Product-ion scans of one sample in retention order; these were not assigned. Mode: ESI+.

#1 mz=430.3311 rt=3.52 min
126.091  6%, 139.115  7%, 149.056  9%, 165.090  16%, 175.037  7%, 227.169  7%, 245.143  7%, 254.086  7%, 257.016  7%, 257.144  11%, 263.076  7%, 290.142  9%, 326.654  16%, 401.146  9%, 415.274  8%, 428.141  7%, 428.242  8%, 430.333  100%

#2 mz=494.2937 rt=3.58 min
83.085  3%, 175.075  2%, 176.072  2%, 183.023  2%, 247.129  2%, 301.174  2%, 373.204  2%, 396.328  43%, 397.322  10%, 398.341  5%, 414.337  100%, 415.339  25%, 416.347  2%, 432.221  3%, 457.293  3%, 476.194  3%, 492.280  3%, 494.294  93%

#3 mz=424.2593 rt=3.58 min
132.080  16%, 133.063  27%, 152.998  9%, 191.071  9%, 206.119  15%, 218.111  21%, 219.120  10%, 226.143  23%, 239.154  11%, 263.077  29%, 281.097  11%, 293.188  10%, 298.160  12%, 299.170  81%, 300.175  34%, 365.382  10%, 422.230  10%, 424.257  100%

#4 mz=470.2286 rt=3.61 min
123.047  2%, 180.102  5%, 213.098  3%, 213.141  2%, 227.116  3%, 239.117  3%, 299.142  2%, 303.165  3%, 317.152  6%, 318.165  2%, 327.131  3%, 328.143  2%, 345.086  3%, 345.145  100%, 346.147  19%, 347.151  3%, 467.272  2%, 470.228  38%

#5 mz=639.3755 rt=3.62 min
180.101  5%, 211.123  7%, 225.140  5%, 283.144  5%, 285.161  8%, 301.155  7%, 329.150  6%, 343.168  27%, 344.174  34%, 345.180  6%, 408.230  9%, 468.250  100%, 469.254  27%, 470.257  5%, 593.333  76%, 594.334  31%, 595.346  10%, 639.376  76%

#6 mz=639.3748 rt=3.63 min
180.102  5%, 211.122  5%, 270.135  3%, 283.143  4%, 289.155  3%, 301.152  5%, 337.104  4%, 343.164  19%, 344.172  13%, 408.232  3%, 450.239  4%, 468.249  60%, 469.253  17%, 470.261  4%, 593.331  52%, 594.336  17%, 595.347  3%, 639.375  100%

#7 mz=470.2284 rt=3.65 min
180.102  3%, 213.103  3%, 284.125  2%, 317.143  2%, 345.145  100%, 346.149  15%, 347.155  4%, 467.261  3%, 470.227  43%

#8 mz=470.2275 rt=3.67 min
123.082  5%, 159.115  4%, 180.094  4%, 199.124  4%, 213.107  4%, 224.094  4%, 257.134  6%, 281.128  4%, 285.122  4%, 293.188  5%, 303.132  5%, 330.143  5%, 345.144  100%, 346.148  22%, 347.157  6%, 467.258  7%, 468.194  5%, 470.225  32%

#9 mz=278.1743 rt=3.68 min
86.095  26%, 109.020  1%, 112.078  3%, 123.046  3%, 131.049  5%, 132.051  2%, 133.096  2%, 149.058  7%, 168.135  13%, 169.141  2%, 192.994  1%, 193.081  3%, 194.083  2%, 205.084  2%, 260.161  2%, 261.187  2%, 268.140  1%, 278.175  100%

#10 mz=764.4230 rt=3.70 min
168.065  13%, 168.101  7%, 169.103  2%, 180.102  98%, 181.104  13%, 182.105  2%, 293.185  5%, 303.172  9%, 305.188  5%, 332.183  2%, 333.138  2%, 335.153  3%, 460.183  3%, 460.243  100%, 461.248  25%, 462.247  4%, 762.399  3%, 764.424  41%

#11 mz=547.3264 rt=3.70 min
177.114  6%, 180.099  5%, 213.138  7%, 239.152  8%, 271.145  9%, 272.152  23%, 273.154  6%, 297.160  28%, 298.166  50%, 299.174  10%, 337.103  52%, 338.107  12%, 420.225  8%, 422.242  33%, 423.243  10%, 545.252  10%, 545.314  51%, 547.329  100%

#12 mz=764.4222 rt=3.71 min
168.066  14%, 168.101  8%, 180.101  92%, 181.104  7%, 261.123  3%, 305.192  4%, 333.139  3%, 335.158  6%, 460.244  100%, 461.250  23%, 462.251  4%, 762.404  2%, 764.426  36%

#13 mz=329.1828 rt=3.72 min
109.099  6%, 126.137  5%, 130.124  13%, 142.159  8%, 144.137  100%, 145.138  7%, 149.059  69%, 183.136  5%, 213.153  5%, 216.153  7%, 248.899  7%, 269.943  4%, 295.186  8%, 295.211  11%, 307.104  5%, 312.257  17%, 323.129  4%, 329.185  99%

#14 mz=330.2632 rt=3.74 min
105.036  4%, 109.099  5%, 125.097  3%, 142.157  4%, 144.138  100%, 145.139  7%, 149.058  74%, 150.063  7%, 158.153  2%, 166.125  2%, 184.132  9%, 202.142  6%, 277.213  2%, 295.190  3%, 295.226  11%, 312.253  7%, 313.254  4%, 330.265  73%

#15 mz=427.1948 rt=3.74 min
133.066  6%, 141.064  5%, 143.070  4%, 151.072  4%, 167.072  4%, 168.100  4%, 187.109  5%, 225.127  7%, 294.191  5%, 301.166  5%, 301.189  10%, 321.170  4%, 345.177  4%, 393.187  4%, 408.191  5%, 425.209  49%, 425.267  11%, 427.189  100%

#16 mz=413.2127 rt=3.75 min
83.047  12%, 133.065  8%, 147.075  8%, 149.060  26%, 159.110  9%, 163.079  9%, 181.101  8%, 265.142  9%, 273.220  9%, 290.134  12%, 329.209  8%, 343.223  12%, 359.264  10%, 411.122  18%, 411.199  31%, 411.242  11%, 411.269  8%, 413.214  100%

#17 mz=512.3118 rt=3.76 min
126.093  16%, 180.100  24%, 185.107  18%, 197.102  11%, 233.119  11%, 337.105  15%, 378.230  16%, 381.212  15%, 387.228  97%, 388.229  26%, 407.132  15%, 424.200  12%, 453.243  12%, 475.247  14%, 495.293  16%, 509.282  22%, 510.318  14%, 512.310  100%

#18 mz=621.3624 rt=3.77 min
149.058  11%, 180.100  15%, 204.102  11%, 298.170  10%, 307.153  10%, 337.109  29%, 338.118  10%, 365.146  11%, 371.195  48%, 372.203  17%, 373.209  12%, 496.277  53%, 497.282  25%, 592.328  11%, 619.310  10%, 619.369  14%, 619.444  12%, 621.363  100%

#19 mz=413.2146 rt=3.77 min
135.082  8%, 149.051  6%, 155.075  5%, 157.099  6%, 165.088  7%, 180.098  7%, 197.114  7%, 223.135  6%, 253.100  5%, 261.096  7%, 359.111  6%, 359.220  5%, 395.245  6%, 396.287  6%, 411.166  11%, 411.199  10%, 411.236  8%, 413.214  100%

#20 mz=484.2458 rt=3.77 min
137.056  11%, 166.085  12%, 180.104  16%, 198.094  9%, 201.126  9%, 245.035  9%, 267.120  14%, 271.145  10%, 299.133  12%, 303.168  16%, 304.174  10%, 331.161  20%, 332.176  11%, 359.122  15%, 359.158  100%, 359.199  14%, 360.167  25%, 481.273  9%

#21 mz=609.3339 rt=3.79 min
124.076  9%, 164.068  5%, 180.101  100%, 181.105  11%, 182.080  8%, 287.139  5%, 303.170  56%, 304.172  11%, 305.179  4%, 315.140  4%, 319.164  4%, 359.196  9%, 360.197  5%, 361.182  3%, 482.231  11%, 484.251  7%, 484.284  14%, 607.312  10%

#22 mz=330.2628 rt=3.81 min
105.031  2%, 144.137  2%, 149.058  51%, 150.060  3%, 156.175  7%, 157.085  3%, 158.152  100%, 159.157  9%, 184.136  3%, 295.193  3%, 295.224  8%, 296.229  2%, 312.256  7%, 313.192  2%, 313.255  2%, 330.264  77%

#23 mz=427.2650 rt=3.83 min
131.085  8%, 180.105  9%, 186.112  9%, 189.122  8%, 213.151  8%, 215.110  7%, 227.133  10%, 261.149  7%, 298.202  7%, 301.195  7%, 323.151  9%, 333.151  7%, 407.233  8%, 425.160  11%, 425.210  9%, 425.254  14%, 425.298  9%, 427.266  100%

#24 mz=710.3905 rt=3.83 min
180.099  12%, 247.127  10%, 293.129  31%, 295.152  8%, 303.171  8%, 365.138  55%, 366.133  8%, 366.159  8%, 367.212  9%, 409.131  8%, 409.180  8%, 417.159  8%, 460.220  24%, 461.229  9%, 585.306  40%, 586.311  11%, 708.389  15%, 710.388  100%

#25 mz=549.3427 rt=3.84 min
122.095  3%, 166.086  4%, 213.138  3%, 227.153  3%, 233.073  3%, 241.169  5%, 272.151  4%, 299.176  7%, 300.181  8%, 301.190  33%, 302.192  9%, 337.105  13%, 424.260  23%, 425.265  9%, 426.275  19%, 427.275  9%, 547.330  4%, 549.344  100%

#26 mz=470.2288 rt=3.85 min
126.090  5%, 148.081  3%, 180.106  4%, 213.138  4%, 214.146  3%, 225.116  3%, 239.148  3%, 242.141  5%, 247.092  4%, 261.107  9%, 273.165  4%, 289.153  3%, 301.154  100%, 302.158  20%, 303.158  5%, 467.240  4%, 468.243  5%, 470.230  12%

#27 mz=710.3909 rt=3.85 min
180.099  10%, 293.132  16%, 294.132  7%, 365.103  8%, 365.135  47%, 366.137  11%, 386.188  6%, 393.217  7%, 458.208  8%, 460.221  37%, 461.224  10%, 472.158  7%, 585.303  32%, 586.311  13%, 587.317  7%, 707.441  6%, 708.367  9%, 710.395  100%

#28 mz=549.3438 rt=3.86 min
122.096  1%, 166.085  2%, 198.116  1%, 213.137  1%, 227.154  2%, 228.162  1%, 241.170  2%, 272.151  2%, 299.174  5%, 300.182  8%, 301.190  27%, 302.195  6%, 337.107  1%, 424.260  21%, 425.261  6%, 426.275  17%, 427.277  5%, 549.343  100%

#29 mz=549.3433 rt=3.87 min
166.085  1%, 225.137  3%, 226.145  2%, 227.153  3%, 228.159  1%, 241.169  3%, 271.143  2%, 272.151  1%, 285.159  2%, 299.175  32%, 300.182  42%, 301.188  22%, 302.192  3%, 424.260  15%, 425.266  8%, 426.274  10%, 427.278  3%, 549.343  100%

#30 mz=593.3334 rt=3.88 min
245.125  6%, 285.158  5%, 289.155  6%, 301.152  13%, 329.150  6%, 343.167  12%, 344.172  19%, 345.178  11%, 450.154  6%, 466.229  5%, 467.239  7%, 468.250  38%, 469.251  11%, 470.262  13%, 471.269  6%, 590.307  10%, 591.313  8%, 593.333  100%

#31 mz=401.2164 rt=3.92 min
81.067  10%, 95.088  12%, 107.083  12%, 125.095  17%, 149.058  13%, 149.133  11%, 163.074  17%, 175.094  12%, 189.060  10%, 214.128  14%, 218.073  11%, 240.112  11%, 294.105  14%, 294.213  12%, 337.147  12%, 381.228  16%, 399.290  13%, 401.219  100%

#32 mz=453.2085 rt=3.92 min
125.097  6%, 135.116  6%, 156.073  7%, 180.103  6%, 181.097  5%, 209.078  18%, 221.154  5%, 263.074  5%, 265.100  10%, 415.245  7%, 433.238  5%, 433.296  6%, 434.146  5%, 436.239  6%, 446.526  6%, 450.302  4%, 451.273  25%, 453.209  100%

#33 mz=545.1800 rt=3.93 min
241.171  10%, 257.033  9%, 269.043  59%, 271.141  9%, 299.175  94%, 300.182  100%, 301.190  16%, 337.105  30%, 377.101  16%, 389.101  32%, 415.242  9%, 424.250  10%, 425.269  19%, 426.276  10%, 509.156  36%, 510.161  15%, 527.163  21%, 545.181  92%

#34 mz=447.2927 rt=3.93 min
123.081  6%, 126.092  8%, 133.064  5%, 149.097  4%, 157.107  4%, 227.127  4%, 271.119  3%, 322.209  10%, 397.230  4%, 400.128  3%, 405.215  3%, 411.279  3%, 411.952  4%, 429.270  3%, 431.265  4%, 445.234  8%, 445.344  4%, 447.294  100%

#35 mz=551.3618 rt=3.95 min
197.012  4%, 227.155  5%, 228.097  5%, 229.164  4%, 241.168  6%, 261.106  5%, 271.141  6%, 299.176  24%, 300.183  50%, 301.189  52%, 302.195  9%, 424.256  11%, 425.266  11%, 426.272  41%, 427.276  19%, 457.171  4%, 549.343  67%, 551.357  100%

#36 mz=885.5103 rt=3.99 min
180.101  6%, 298.168  4%, 325.149  5%, 343.164  28%, 344.169  6%, 466.231  12%, 467.237  8%, 468.250  11%, 510.260  6%, 591.312  6%, 593.328  7%, 635.342  26%, 636.346  9%, 758.404  6%, 760.428  23%, 761.427  11%, 883.497  25%, 885.512  100%

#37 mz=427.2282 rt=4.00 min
168.100  8%, 171.119  7%, 180.104  10%, 213.159  7%, 227.108  7%, 244.124  7%, 263.164  9%, 276.098  7%, 313.156  6%, 317.667  7%, 355.264  7%, 393.263  10%, 407.197  10%, 409.240  7%, 411.235  7%, 425.205  12%, 425.247  12%, 427.228  100%

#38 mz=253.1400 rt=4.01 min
84.079  7%, 97.992  7%, 130.998  8%, 136.123  10%, 163.075  5%, 178.999  6%, 179.030  7%, 179.063  6%, 189.164  6%, 193.138  8%, 195.211  5%, 210.004  6%, 211.072  9%, 237.092  9%, 241.103  7%, 250.139  10%, 253.141  100%

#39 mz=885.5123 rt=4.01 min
343.165  32%, 344.172  9%, 466.231  6%, 468.245  9%, 469.250  4%, 509.251  4%, 510.259  6%, 511.257  3%, 591.315  6%, 593.336  3%, 635.343  21%, 636.341  5%, 760.428  17%, 761.428  14%, 762.435  6%, 881.477  6%, 883.499  18%, 885.514  100%

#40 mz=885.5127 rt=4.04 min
150.095  4%, 180.100  12%, 283.142  4%, 343.166  35%, 344.171  9%, 456.246  6%, 468.250  22%, 469.251  11%, 510.260  7%, 591.318  5%, 593.335  10%, 635.342  17%, 636.339  6%, 760.424  16%, 761.438  9%, 882.483  5%, 883.498  14%, 885.513  100%

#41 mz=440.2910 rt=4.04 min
126.090  33%, 168.100  7%, 180.105  10%, 199.125  7%, 226.146  6%, 244.121  12%, 245.067  5%, 257.155  5%, 292.153  5%, 294.137  5%, 298.167  5%, 315.204  100%, 316.210  11%, 343.160  6%, 377.693  6%, 438.219  21%, 438.256  12%, 440.291  93%

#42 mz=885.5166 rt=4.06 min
180.098  10%, 300.158  4%, 343.163  30%, 344.171  13%, 468.250  15%, 469.246  6%, 581.344  5%, 594.342  8%, 595.348  9%, 633.326  5%, 635.347  12%, 636.335  6%, 759.423  4%, 760.430  14%, 761.437  6%, 882.453  6%, 883.510  19%, 885.512  100%

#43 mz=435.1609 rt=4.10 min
177.171  3%, 180.104  3%, 181.099  3%, 211.141  4%, 235.131  5%, 240.107  4%, 278.167  3%, 279.215  4%, 297.238  3%, 304.160  3%, 347.272  4%, 365.286  6%, 377.156  3%, 383.299  5%, 433.222  4%, 433.264  4%, 433.302  3%, 435.162  100%

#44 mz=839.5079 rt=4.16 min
194.118  26%, 283.142  10%, 297.164  27%, 298.164  37%, 379.294  17%, 422.246  39%, 423.249  12%, 464.257  17%, 465.262  14%, 493.307  10%, 545.303  20%, 547.323  43%, 590.346  21%, 714.438  10%, 715.438  11%, 836.437  11%, 837.486  41%, 839.508  100%

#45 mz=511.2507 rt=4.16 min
87.106  12%, 99.083  16%, 171.124  11%, 183.102  15%, 221.154  10%, 231.071  11%, 239.093  15%, 245.134  15%, 330.169  11%, 338.170  13%, 339.174  11%, 357.175  14%, 380.186  11%, 388.222  22%, 509.235  34%, 509.293  15%, 509.348  29%, 511.248  100%

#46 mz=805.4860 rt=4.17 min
147.080  10%, 148.111  25%, 180.101  93%, 181.098  8%, 209.129  16%, 305.186  24%, 343.200  12%, 379.292  25%, 388.223  36%, 455.226  12%, 471.186  18%, 472.201  9%, 501.258  10%, 501.313  51%, 502.315  17%, 513.311  100%, 514.305  33%, 597.353  8%

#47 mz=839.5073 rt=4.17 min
180.104  31%, 194.117  19%, 271.143  18%, 297.162  18%, 298.171  52%, 299.164  17%, 407.209  19%, 422.240  20%, 423.252  17%, 455.222  56%, 471.193  28%, 545.311  25%, 546.317  20%, 547.321  62%, 590.340  24%, 715.426  26%, 837.482  32%, 839.508  100%

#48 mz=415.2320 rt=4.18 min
83.084  9%, 97.099  12%, 107.083  4%, 125.095  26%, 126.100  5%, 159.115  3%, 171.099  8%, 189.111  23%, 190.117  4%, 227.129  24%, 228.105  2%, 228.132  4%, 230.118  2%, 367.169  2%, 397.224  6%, 399.236  3%, 413.175  3%, 415.232  100%

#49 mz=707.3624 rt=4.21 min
180.099  8%, 290.103  15%, 294.131  10%, 350.149  7%, 363.176  8%, 365.134  46%, 366.141  15%, 367.206  7%, 396.165  8%, 439.181  8%, 457.199  9%, 564.270  7%, 582.281  13%, 583.287  8%, 705.220  9%, 705.299  12%, 705.384  9%, 707.362  100%

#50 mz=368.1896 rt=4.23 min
86.009  4%, 119.088  4%, 130.047  5%, 131.083  5%, 132.009  17%, 180.100  4%, 181.101  5%, 192.032  6%, 209.121  4%, 226.064  4%, 242.115  4%, 262.163  4%, 308.170  10%, 322.178  4%, 324.212  4%, 366.138  46%, 366.236  4%, 368.190  100%

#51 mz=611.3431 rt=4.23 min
166.084  10%, 180.102  23%, 211.124  10%, 317.148  12%, 331.166  10%, 343.165  69%, 344.170  14%, 361.176  22%, 362.176  8%, 466.237  9%, 468.248  22%, 469.258  11%, 484.246  23%, 486.260  62%, 487.266  21%, 593.335  16%, 609.325  27%, 611.345  100%

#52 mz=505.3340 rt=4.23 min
119.081  5%, 191.112  4%, 213.106  4%, 227.138  4%, 227.180  4%, 305.175  4%, 334.093  4%, 337.117  4%, 367.153  3%, 369.212  4%, 413.765  4%, 451.328  3%, 482.223  4%, 486.323  5%, 503.259  7%, 503.292  7%, 503.329  6%, 505.336  100%

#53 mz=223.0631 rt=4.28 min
93.071  17%, 123.072  20%, 133.101  33%, 134.994  20%, 145.100  25%, 150.009  17%, 182.990  15%, 191.000  23%, 204.146  20%, 205.014  14%, 207.033  68%, 209.009  31%, 211.771  28%, 211.991  13%, 214.116  30%, 215.121  21%, 217.973  19%, 223.063  100%

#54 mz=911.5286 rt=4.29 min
137.058  6%, 180.100  8%, 343.165  6%, 345.181  9%, 385.941  5%, 395.196  6%, 493.259  5%, 594.332  9%, 601.282  7%, 659.348  5%, 661.363  15%, 662.320  5%, 662.362  7%, 786.436  31%, 787.451  13%, 788.436  5%, 909.510  5%, 911.530  100%

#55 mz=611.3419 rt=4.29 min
180.102  14%, 225.139  9%, 284.149  10%, 295.149  12%, 301.159  24%, 305.183  10%, 337.109  10%, 343.165  55%, 344.168  23%, 361.172  39%, 362.181  9%, 426.238  12%, 468.247  46%, 469.251  29%, 486.261  100%, 487.262  18%, 609.323  16%, 611.347  91%

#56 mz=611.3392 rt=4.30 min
166.086  9%, 211.119  8%, 225.140  16%, 284.154  11%, 301.154  14%, 302.154  7%, 337.104  14%, 343.165  71%, 344.166  15%, 361.174  22%, 362.181  9%, 468.252  56%, 486.261  71%, 487.263  32%, 608.321  7%, 609.281  13%, 609.330  14%, 611.344  100%

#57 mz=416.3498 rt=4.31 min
109.102  5%, 127.107  6%, 161.098  5%, 161.129  6%, 230.120  9%, 251.159  5%, 273.221  8%, 274.226  6%, 275.193  5%, 299.145  5%, 302.226  5%, 361.239  6%, 379.298  6%, 387.205  6%, 398.272  6%, 398.341  6%, 414.266  5%, 416.352  100%

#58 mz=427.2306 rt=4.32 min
117.067  13%, 154.130  12%, 159.069  9%, 163.076  24%, 227.120  15%, 256.121  10%, 276.131  10%, 293.154  12%, 353.252  12%, 371.183  11%, 383.251  15%, 395.276  11%, 407.200  10%, 411.236  16%, 424.256  11%, 425.248  23%, 425.303  21%, 427.229  100%

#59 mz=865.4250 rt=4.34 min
180.101  9%, 345.178  33%, 346.183  9%, 353.224  5%, 448.157  9%, 449.155  5%, 457.160  5%, 469.231  5%, 470.264  27%, 471.267  11%, 573.251  4%, 574.253  6%, 595.349  100%, 596.300  6%, 596.354  32%, 597.361  7%, 862.341  5%, 862.414  5%

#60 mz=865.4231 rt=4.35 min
180.101  4%, 246.118  4%, 285.154  6%, 319.272  4%, 345.178  22%, 353.149  6%, 353.193  4%, 469.246  4%, 470.262  22%, 471.277  5%, 520.258  3%, 534.302  4%, 573.245  10%, 574.236  3%, 595.351  100%, 596.353  23%, 597.361  9%, 863.471  4%

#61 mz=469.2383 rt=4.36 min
83.081  12%, 85.068  6%, 123.085  5%, 125.987  7%, 139.031  5%, 140.068  5%, 141.107  6%, 147.118  5%, 180.100  5%, 187.098  5%, 267.123  8%, 299.097  5%, 309.143  7%, 433.281  5%, 466.294  6%, 467.237  17%, 467.301  7%, 469.240  100%

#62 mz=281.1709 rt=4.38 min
85.096  10%, 105.036  9%, 119.087  10%, 127.070  10%, 135.114  10%, 150.042  9%, 151.036  13%, 157.017  9%, 179.107  9%, 195.124  12%, 211.074  12%, 215.020  9%, 223.137  9%, 226.249  12%, 227.112  9%, 255.788  10%, 270.164  14%, 281.172  100%

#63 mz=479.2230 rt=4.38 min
85.063  6%, 105.064  6%, 120.083  7%, 137.060  10%, 139.076  6%, 143.085  7%, 143.103  6%, 229.076  8%, 235.144  8%, 334.097  7%, 427.236  7%, 435.223  11%, 476.277  6%, 476.340  7%, 477.215  10%, 477.246  21%, 477.274  14%, 479.228  100%

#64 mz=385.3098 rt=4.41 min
105.034  11%, 121.101  12%, 129.089  19%, 145.102  9%, 147.119  11%, 149.133  17%, 156.090  10%, 159.119  10%, 168.104  11%, 201.162  14%, 215.174  14%, 255.210  17%, 332.201  12%, 349.278  14%, 365.319  13%, 367.299  11%, 383.328  21%, 385.311  100%

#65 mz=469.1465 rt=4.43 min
147.913  1%, 195.137  1%, 216.094  1%, 233.078  1%, 234.082  1%, 261.103  1%, 263.106  1%, 277.069  1%, 365.089  1%, 381.094  1%, 428.079  1%, 433.292  1%, 453.237  1%, 455.269  1%, 466.255  2%, 467.224  2%, 467.287  1%, 469.147  100%

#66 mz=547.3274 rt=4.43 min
211.119  2%, 212.129  2%, 255.149  28%, 256.152  9%, 271.142  2%, 319.169  4%, 320.173  2%, 332.171  3%, 333.180  2%, 334.190  4%, 337.104  8%, 348.203  3%, 349.215  3%, 362.219  7%, 422.243  76%, 423.249  21%, 424.251  4%, 547.328  100%

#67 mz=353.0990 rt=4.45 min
90.061  1%, 122.102  1%, 150.137  1%, 171.031  1%, 183.133  2%, 223.160  1%, 226.035  1%, 251.084  1%, 265.157  1%, 285.123  1%, 301.109  1%, 313.052  1%, 333.346  1%, 337.211  1%, 351.025  1%, 351.181  3%, 351.222  2%, 353.099  100%

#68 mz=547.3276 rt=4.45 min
180.099  3%, 189.118  4%, 243.153  5%, 255.147  27%, 257.166  4%, 271.141  6%, 318.161  4%, 319.161  4%, 337.105  27%, 338.104  6%, 349.217  4%, 362.226  4%, 422.173  4%, 422.241  89%, 423.210  4%, 423.245  25%, 545.316  5%, 547.329  100%

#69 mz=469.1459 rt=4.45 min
124.074  4%, 137.058  4%, 159.117  4%, 167.063  4%, 173.123  5%, 177.104  4%, 200.045  5%, 215.138  4%, 267.110  4%, 303.175  5%, 347.110  4%, 359.241  6%, 371.176  4%, 453.241  5%, 466.252  7%, 467.260  17%, 467.302  5%, 469.146  100%

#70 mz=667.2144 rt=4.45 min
180.099  6%, 212.886  3%, 330.058  3%, 337.104  65%, 337.197  8%, 338.109  8%, 353.099  100%, 353.144  3%, 353.229  10%, 354.071  5%, 354.105  18%, 365.197  4%, 395.215  4%, 521.331  3%, 523.276  3%, 648.369  4%, 665.333  3%, 665.381  6%

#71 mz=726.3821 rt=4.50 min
149.057  32%, 180.099  23%, 219.144  14%, 309.122  24%, 325.161  15%, 343.164  22%, 344.172  21%, 381.111  14%, 416.194  37%, 476.222  22%, 497.276  21%, 541.294  23%, 564.703  15%, 584.283  20%, 723.461  17%, 724.333  27%, 724.436  20%, 726.380  100%

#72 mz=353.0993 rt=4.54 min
95.081  3%, 121.055  2%, 128.110  2%, 133.064  2%, 142.046  2%, 181.102  2%, 213.058  2%, 216.024  2%, 229.117  2%, 230.142  4%, 233.074  2%, 234.169  3%, 333.183  2%, 335.226  2%, 341.142  3%, 351.162  5%, 351.214  13%, 353.099  100%

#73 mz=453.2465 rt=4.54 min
149.095  7%, 161.071  9%, 183.120  7%, 209.111  7%, 227.130  6%, 230.125  7%, 233.165  6%, 267.121  8%, 290.232  6%, 330.126  6%, 331.188  6%, 381.311  10%, 399.324  6%, 417.338  6%, 436.297  7%, 451.043  8%, 451.263  14%, 453.241  100%

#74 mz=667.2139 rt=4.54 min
335.148  5%, 335.183  17%, 335.219  12%, 336.229  5%, 337.053  7%, 337.104  100%, 338.109  18%, 351.193  6%, 353.098  91%, 353.196  6%, 353.229  11%, 354.102  18%, 355.110  5%, 365.140  7%, 366.133  5%, 549.238  6%, 665.336  6%, 665.450  5%

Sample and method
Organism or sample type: Homo sapiens
Instrument: maXis
Material: feces
Title: Danone fermentation study
